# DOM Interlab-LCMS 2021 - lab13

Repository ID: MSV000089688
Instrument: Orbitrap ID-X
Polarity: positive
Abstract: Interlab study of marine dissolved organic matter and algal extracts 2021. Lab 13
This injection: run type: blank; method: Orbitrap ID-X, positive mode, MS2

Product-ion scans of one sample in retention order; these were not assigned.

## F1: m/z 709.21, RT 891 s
**Other peaks** 709.22
**Main peaks** 439.64, 495.76, 496.77, 551.88, 552.88, 608.00, 609.00, 664.12, 665.12

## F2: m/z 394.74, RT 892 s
**Other peaks** 107.18, 151.25, 173.54, 177.29, 183.36, 196.32, 377.70
**Main peaks** 89.15, 133.22, 195.32

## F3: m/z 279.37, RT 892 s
**Other peaks** 146.84, 146.85, 156.94, 167.26, 173.54, 201.25, 220.28, 279.49
**Main peaks** 219.27, 279.37

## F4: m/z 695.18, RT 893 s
**Main peaks** 311.60, 439.64, 495.76, 496.76, 551.88, 552.88, 607.99, 609.00, 664.11, 665.12

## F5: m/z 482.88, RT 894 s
**Other peaks** 130.22, 173.55, 177.29, 195.32, 284.46, 465.84, 482.88
**Main peaks** 89.15, 133.22, 283.46

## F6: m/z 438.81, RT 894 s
**Other peaks** 130.22, 151.25, 177.29, 195.32, 240.39, 357.50, 421.77
**Main peaks** 89.15, 133.22, 239.39

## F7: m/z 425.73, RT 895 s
**Other peaks** 89.15, 101.16, 133.22, 134.22, 173.54, 195.32, 239.39, 240.39, 409.72
**Main peaks** 425.73

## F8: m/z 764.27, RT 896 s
**Other peaks** 100.21, 173.53, 173.56, 210.03, 392.59, 556.47, 686.02
**Main peaks** 101.17, 102.23, 173.54

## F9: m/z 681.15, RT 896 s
**Other peaks** 440.64
**Main peaks** 439.64, 495.76, 496.76, 551.88, 552.88, 607.99, 609.00, 664.11, 665.12

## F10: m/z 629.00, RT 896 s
**Other peaks** 89.15, 133.22, 136.17, 173.55, 404.52, 415.67, 516.76, 517.77, 629.12
**Main peaks** 629.00

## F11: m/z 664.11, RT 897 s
**Other peaks** 383.52, 440.64, 552.88
**Main peaks** 439.64, 495.76, 496.76, 551.88, 607.99, 609.00, 664.11

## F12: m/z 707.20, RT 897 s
**Other peaks** 666.13
**Main peaks** 439.64, 495.76, 496.76, 551.88, 552.88, 608.00, 609.00, 664.12, 665.12

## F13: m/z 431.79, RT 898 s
**Other peaks** 105.14, 147.24, 149.23, 173.55, 309.63, 310.62, 310.64
**Main peaks** 148.22, 165.27, 431.79

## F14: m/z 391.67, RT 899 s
**Other peaks** 71.16, 89.15, 130.12, 133.22, 150.18, 167.20, 173.54, 173.55, 195.32
**Main peaks** 149.17

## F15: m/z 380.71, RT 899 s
**Other peaks** 116.29, 151.25, 173.54, 177.29, 196.32, 363.67
**Main peaks** 89.15, 133.22, 173.55, 195.32

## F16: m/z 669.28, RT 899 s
**Other peaks** 152.46, 155.12, 173.55, 173.55, 325.28
**Main peaks** 173.54, 283.54, 284.55, 311.60, 312.61

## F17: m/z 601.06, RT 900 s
**Other peaks** 87.13, 177.29, 416.67, 560.07, 561.08
**Main peaks** 89.15, 133.22, 173.54, 415.67, 601.06

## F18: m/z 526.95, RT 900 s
**Other peaks** 90.15, 134.22, 177.29, 283.46, 329.53
**Main peaks** 89.15, 133.22, 173.54, 327.53, 328.53

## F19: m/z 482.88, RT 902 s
**Other peaks** 90.15, 101.16, 467.82
**Main peaks** 89.15, 133.22, 134.22, 173.54, 177.29, 283.46, 284.46

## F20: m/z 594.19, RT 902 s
**Other peaks** 173.54, 282.56, 327.66, 328.67, 337.69, 338.68
**Main peaks** 309.63, 310.62, 311.62, 594.19

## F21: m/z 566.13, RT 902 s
**Other peaks** 283.56, 311.62, 328.67
**Main peaks** 281.57, 282.56, 299.60, 309.63, 310.62, 327.66, 566.13

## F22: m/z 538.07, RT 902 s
**Other peaks** 283.56, 300.61
**Main peaks** 281.57, 282.56, 299.60, 538.07

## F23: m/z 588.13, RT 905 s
**Other peaks** 82.16, 118.60, 173.54, 173.55, 224.47, 264.42, 283.54, 512.85, 581.04
**Main peaks** 588.13

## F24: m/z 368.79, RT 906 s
**Other peaks** 79.72, 101.16, 132.34, 133.22, 173.54, 212.02, 324.65, 327.67, 368.76
**Main peaks** 368.79

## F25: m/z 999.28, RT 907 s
**Other peaks** 146.86, 299.36, 356.42, 357.42, 360.39, 371.47, 445.56, 939.36
**Main peaks** 173.54, 355.42

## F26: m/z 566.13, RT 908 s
**Other peaks** 283.56, 311.62, 328.67
**Main peaks** 281.57, 282.56, 299.60, 309.63, 310.62, 327.66, 566.13

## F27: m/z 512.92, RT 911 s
**Other peaks** 130.22, 173.54, 177.29, 283.46, 328.53, 495.88, 512.92
**Main peaks** 89.15, 133.22, 327.53

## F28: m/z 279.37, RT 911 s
**Other peaks** 157.27, 166.25, 167.26, 173.54, 201.25, 220.28, 230.89, 279.49
**Main peaks** 219.27, 279.37

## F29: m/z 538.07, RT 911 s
**Other peaks** 173.54, 283.56, 300.61
**Main peaks** 281.57, 282.56, 299.60, 538.07

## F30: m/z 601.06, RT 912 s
**Other peaks** 177.29, 371.60, 453.81, 560.07
**Main peaks** 89.15, 133.22, 173.54, 415.67, 416.67, 601.06
